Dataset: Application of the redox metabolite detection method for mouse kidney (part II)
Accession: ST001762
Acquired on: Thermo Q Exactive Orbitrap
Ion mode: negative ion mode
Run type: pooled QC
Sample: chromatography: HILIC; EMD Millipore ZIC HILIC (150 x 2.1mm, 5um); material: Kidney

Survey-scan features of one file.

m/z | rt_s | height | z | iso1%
244.906 | 409 | 1.2e5 | - | -
325.042 | 409 | 1.2e5 | 1 | 15
162.960 | 409 | 9.9e4 | - | -
364.982 | 409 | 9.5e4 | - | -
249.055 | 409 | 7.2e4 | - | -
94.977 | 409 | 6.1e4 | - | -
214.022 | 411 | 9.9e4 | - | -
146.082 | 411 | 4.1e4 | - | -
153.092 | 411 | 3.7e4 | - | -
152.023 | 412 | 1.1e5 | - | -
174.978 | 414 | 1.3e5 | - | -
250.922 | 414 | 3.8e4 | - | -
345.023 | 415 | 1.0e5 | - | -
220.936 | 415 | 7.5e4 | - | -
143.046 | 415 | 6.6e4 | - | -
194.940 | 415 | 6.3e4 | - | -
360.888 | 415 | 5.8e4 | - | -
108.020 | 415 | 4.6e4 | - | -
260.929 | 415 | 4.2e4 | - | -
420.855 | 415 | 4.2e4 | - | -
280.942 | 417 | 4.7e4 | - | -
140.978 | 418 | 1.8e5 | - | -
204.913 | 418 | 1.4e5 | - | -
175.073 | 418 | 6.5e4 | - | -
117.075 | 418 | 5.0e4 | - | -
170.082 | 418 | 4.9e4 | - | -
296.074 | 418 | 4.0e4 | - | -
206.950 | 420 | 1.6e5 | - | -
298.914 | 420 | 1.4e5 | - | -
233.078 | 420 | 1.1e5 | - | -
173.057 | 420 | 7.5e4 | - | -
113.061 | 420 | 6.5e4 | - | -
159.066 | 420 | 5.7e4 | - | -
214.970 | 420 | 4.7e4 | - | -
167.058 | 420 | 3.9e4 | - | -
312.914 | 420 | 3.9e4 | - | -
125.900 | 420 | 3.7e4 | - | -
94.984 | 421 | 6.1e4 | - | -
169.087 | 421 | 5.3e4 | - | -
188.093 | 421 | 4.6e4 | - | -
155.071 | 421 | 4.3e4 | - | -
103.004 | 421 | 4.1e4 | - | -
254.034 | 423 | 6.8e4 | - | -
185.969 | 423 | 6.3e4 | - | -
194.906 | 423 | 5.7e4 | - | -
287.993 | 423 | 4.5e4 | - | -
148.033 | 423 | 4.5e4 | - | -
309.174 | 423 | 4.2e4 | - | -
172.142 | 423 | 3.8e4 | - | -
105.019 | 424 | 3.9e5 | - | -
168.078 | 424 | 1.3e5 | - | -
285.998 | 424 | 1.2e5 | - | -
334.896 | 424 | 6.6e4 | 1 | 37
122.086 | 424 | 5.2e4 | - | -
240.871 | 424 | 4.9e4 | - | -
123.999 | 424 | 4.2e4 | - | -
350.959 | 424 | 3.7e4 | - | -
159.030 | 426 | 5.9e4 | - | -
124.040 | 426 | 4.4e4 | - | -
348.963 | 427 | 2.4e5 | - | -
186.023 | 427 | 2.2e5 | - | -
154.051 | 427 | 1.5e5 | - | -
248.023 | 427 | 9.8e4 | 1 | 14
317.975 | 427 | 7.4e4 | - | -
106.996 | 427 | 5.7e4 | - | -
223.507 | 427 | 5.4e4 | - | -
114.020 | 427 | 4.5e4 | - | -
350.870 | 427 | 4.0e4 | - | -
137.967 | 427 | 3.8e4 | - | -
229.959 | 429 | 4.2e5 | 1 | 7
95.980 | 429 | 4.2e5 | - | -
228.932 | 429 | 2.8e5 | - | -
204.034 | 429 | 1.4e5 | - | -
156.013 | 429 | 1.2e5 | - | -
490.981 | 429 | 6.4e4 | - | -
328.879 | 429 | 4.4e4 | - | -
305.045 | 429 | 4.0e4 | - | -
283.088 | 430 | 4.1e4 | - | -
449.012 | 430 | 2.2e5 | 1 | 24
469.000 | 430 | 1.7e5 | - | -
242.080 | 430 | 1.1e5 | - | -
142.033 | 430 | 7.8e4 | - | -
336.899 | 430 | 6.7e4 | - | -
349.151 | 430 | 4.0e4 | - | -
235.954 | 433 | 1.1e5 | - | -
122.025 | 433 | 6.0e4 | - | -
169.087 | 433 | 5.1e4 | - | -
304.067 | 433 | 5.1e4 | - | -
280.903 | 433 | 4.0e4 | - | -
173.082 | 433 | 4.0e4 | - | -
398.873 | 433 | 3.8e4 | - | -
282.084 | 435 | 3.7e5 | - | -
883.125 | 435 | 1.1e5 | - | -
297.917 | 435 | 5.1e4 | - | -
328.925 | 435 | 4.6e4 | - | -
286.970 | 435 | 4.1e4 | - | -
341.560 | 436 | 3.8e5 | - | -
145.014 | 436 | 3.1e5 | - | -
223.005 | 436 | 1.8e5 | - | -
293.702 | 436 | 1.6e5 | 3 | 33
